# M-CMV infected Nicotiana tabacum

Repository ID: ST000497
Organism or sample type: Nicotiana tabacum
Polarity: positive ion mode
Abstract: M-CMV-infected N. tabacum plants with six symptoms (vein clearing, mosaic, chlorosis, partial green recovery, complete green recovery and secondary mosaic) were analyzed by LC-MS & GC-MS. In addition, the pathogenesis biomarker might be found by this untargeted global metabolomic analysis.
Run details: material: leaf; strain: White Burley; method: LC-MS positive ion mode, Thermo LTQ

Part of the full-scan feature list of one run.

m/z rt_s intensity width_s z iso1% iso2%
154.8 1 3.0e5 2 - - -
136.9 1 2.4e5 2 - - -
150.9 1 1.6e5 2 - - -
182.9 1 9.2e4 2 - - -
165.0 1 8.0e4 2 - - -
154.1 2 6.4e4 2 - - -
138.1 32 4.2e5 5 - - -
121.0 32 4.0e5 5 - - -
194.8 32 2.4e5 5 - - -
180.1 32 1.1e5 3 - - -
156.1 32 9.0e4 2 - - -
122.9 32 5.1e6 5 1 15 15
136.8 32 1.3e6 5 - - -
218.8 32 1.0e6 5 - - -
105.0 32 7.1e5 5 - - -
164.8 32 6.2e5 5 - - -
234.7 32 6.2e5 5 1 18 -
152.9 32 5.5e5 5 - - -
232.9 32 3.1e5 4 - - -
219.9 32 3.0e5 5 - - -
106.0 32 1.2e5 5 - - -
246.9 32 1.1e5 5 - - -
107.0 32 1.0e5 5 - - -
249.9 32 7.3e4 5 - - -
221.9 32 7.3e4 5 - - -
150.9 33 2.1e6 5 - - -
152.0 33 4.8e5 4 - - -
119.0 33 3.0e5 5 - - -
180.8 33 2.8e5 5 - - -
148.9 33 2.4e5 5 - - -
133.0 33 1.9e5 5 - - -
248.8 33 1.3e5 5 - - -
134.9 33 1.3e5 5 - - -
156.8 33 1.2e5 5 - - -
146.1 33 1.0e6 5 1 14 3
184.7 33 1.9e5 5 - - -
234.1 33 1.7e5 5 - - -
250.7 33 1.2e5 4 - - -
262.8 33 7.9e4 5 - - -
138.8 34 1.9e6 5 1 2 2
